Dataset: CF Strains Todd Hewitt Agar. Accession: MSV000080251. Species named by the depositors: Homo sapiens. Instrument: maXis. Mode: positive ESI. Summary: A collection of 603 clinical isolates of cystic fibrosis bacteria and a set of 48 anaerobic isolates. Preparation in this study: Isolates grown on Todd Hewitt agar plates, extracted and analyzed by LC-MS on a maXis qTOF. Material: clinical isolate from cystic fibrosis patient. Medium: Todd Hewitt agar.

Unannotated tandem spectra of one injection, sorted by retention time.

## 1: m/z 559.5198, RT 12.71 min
m/z (Th)	INTENSITY
90.977	36
159.971	17
162.046	19
163.055	18
176.066	17
183.157	20
193.103	16
216.926	20
218.922	18
226.121	18
226.955	46
256.964	16
258.106	17
281.299	17
287.181	18
290.970	17
294.940	17
301.225	17
303.312	21
315.138	15
357.000	18
357.145	15
421.180	16
425.155	15
457.281	17
488.326	15
502.863	17
513.434	15
516.324	17
517.270	18
519.470	15
553.371	16
557.368	15
557.433	17
557.481	17
559.520	100

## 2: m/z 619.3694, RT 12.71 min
m/z (Th)	INTENSITY
72.076	18
80.947	15
81.073	15
115.078	14
158.966	20
175.033	14
176.067	14
184.886	16
186.913	16
190.927	14
216.933	14
218.936	15
219.916	22
238.884	15
280.024	13
281.006	13
299.055	15
337.167	14
348.986	17
375.222	14
395.957	18
458.370	20
485.431	14
562.155	15
567.460	15
573.364	15
605.991	13
615.581	13
616.139	16
616.450	14
616.596	16
617.396	17
617.457	24
617.494	20
617.576	16
619.370	100

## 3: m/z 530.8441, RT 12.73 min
m/z (Th)	INTENSITY
84.058	12
90.980	21
109.103	15
143.017	14
155.966	10
158.966	55
167.068	11
192.039	12
200.955	11
226.801	14
226.954	100
236.901	11
249.066	9
258.909	11
258.957	12
259.065	9
260.934	10
273.996	10
276.949	13
283.274	11
285.204	11
292.951	10
297.075	10
313.007	12
328.014	9
328.998	13
387.206	12
405.905	12
427.397	9
459.965	12
462.984	10
467.078	9
489.409	12
527.522	11
528.212	10
530.842	11

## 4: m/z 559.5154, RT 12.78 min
m/z (Th)	INTENSITY
63.956	15
134.943	15
158.961	22
162.050	16
175.037	15
175.153	12
188.918	13
216.923	14
226.954	33
229.215	15
233.147	11
254.146	11
255.155	17
256.908	11
259.133	16
269.821	12
341.203	11
356.818	15
357.142	22
362.409	13
362.992	11
372.177	12
399.240	15
406.943	12
429.310	11
440.220	12
467.813	12
493.494	17
513.386	15
515.308	29
516.317	11
533.524	16
556.542	13
557.368	13
557.428	12
559.513	100

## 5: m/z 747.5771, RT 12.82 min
m/z (Th)	INTENSITY
87.046	15
103.056	13
107.968	17
154.816	17
157.135	14
195.007	12
213.110	14
216.928	16
226.949	17
242.075	12
268.893	16
270.977	16
302.071	18
310.966	14
373.804	17
450.970	16
523.342	14
538.382	11
541.779	12
548.095	13
561.491	12
574.476	13
591.467	19
623.806	13
634.577	14
680.986	12
726.485	14
736.577	13
743.597	14
744.144	15
744.860	11
745.067	11
745.195	13
745.560	71
745.701	16
747.578	100

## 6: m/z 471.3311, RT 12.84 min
m/z (Th)	INTENSITY
165.090	12
174.056	10
176.067	13
200.950	9
206.891	14
228.165	10
327.171	12
369.207	11
374.377	10
403.353	9
439.352	13
446.469	9
468.440	6
468.798	14
469.280	9
469.318	15
469.380	11
469.551	6
471.330	100

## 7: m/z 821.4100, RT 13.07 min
m/z (Th)	INTENSITY
90.985	3
156.116	4
156.135	3
158.091	5
160.081	4
216.770	3
410.848	4
520.266	3
529.868	3
606.327	4
626.293	3
685.434	100
686.437	47
687.441	14
688.444	4
689.674	3
703.464	3
742.147	3
754.469	3
785.502	3
818.650	4

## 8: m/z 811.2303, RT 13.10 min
m/z (Th)	INTENSITY
87.028	14
148.064	11
149.050	9
149.083	12
150.078	13
151.073	13
152.058	15
152.089	13
158.935	10
175.093	11
200.082	15
226.911	12
241.033	13
317.070	11
351.154	14
371.825	11
379.956	9
382.125	11
389.186	14
391.700	10
457.037	16
495.162	12
546.586	10
553.317	12
559.737	9
608.276	12
632.180	10
640.841	10
664.396	13
685.310	100
685.368	11
686.319	15
687.328	30
688.332	14
689.050	10
703.339	9

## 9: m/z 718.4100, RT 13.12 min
m/z (Th)	INTENSITY
95.033	6
95.068	6
109.086	5
120.947	5
135.095	9
177.085	6
191.145	5
201.074	5
217.004	6
219.180	5
239.188	5
247.198	7
265.202	10
272.156	4
278.857	5
282.226	5
304.221	5
352.844	5
462.100	5
495.175	11
512.167	5
526.727	5
551.235	15
552.226	5
576.405	7
576.638	4
577.418	100
578.417	23
578.550	5
579.429	14
580.426	7
607.282	25
608.275	5
663.334	30
671.324	4
716.394	4

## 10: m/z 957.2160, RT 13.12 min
m/z (Th)	INTENSITY
157.094	9
158.939	23
163.188	9
163.913	9
184.855	15
206.853	8
226.840	10
226.911	100
227.918	9
228.078	10
228.907	8
234.870	10
252.834	20
261.902	9
284.860	9
288.144	10
290.162	8
294.887	28
296.234	10
299.132	9
300.236	10
448.473	7
617.746	7
685.320	13
686.315	24
686.361	8
687.367	9
690.633	11
711.341	9
762.365	8
806.284	8
820.849	8
823.443	9
891.246	8
899.227	8
953.494	8

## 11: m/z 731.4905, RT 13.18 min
m/z (Th)	INTENSITY
65.080	4
95.089	4
135.120	4
147.119	3
155.023	3
158.966	4
184.097	4
191.218	3
195.005	4
207.047	4
226.949	12
243.934	3
268.146	3
320.860	4
321.860	3
388.861	9
529.598	4
563.505	3
590.529	4
591.542	13
592.539	10
598.141	4
609.415	3
656.800	3
672.059	3
672.095	5
685.443	8
686.440	100
687.442	96
687.514	7
688.444	27
688.553	3
689.448	4
705.454	3
728.459	4
729.701	3
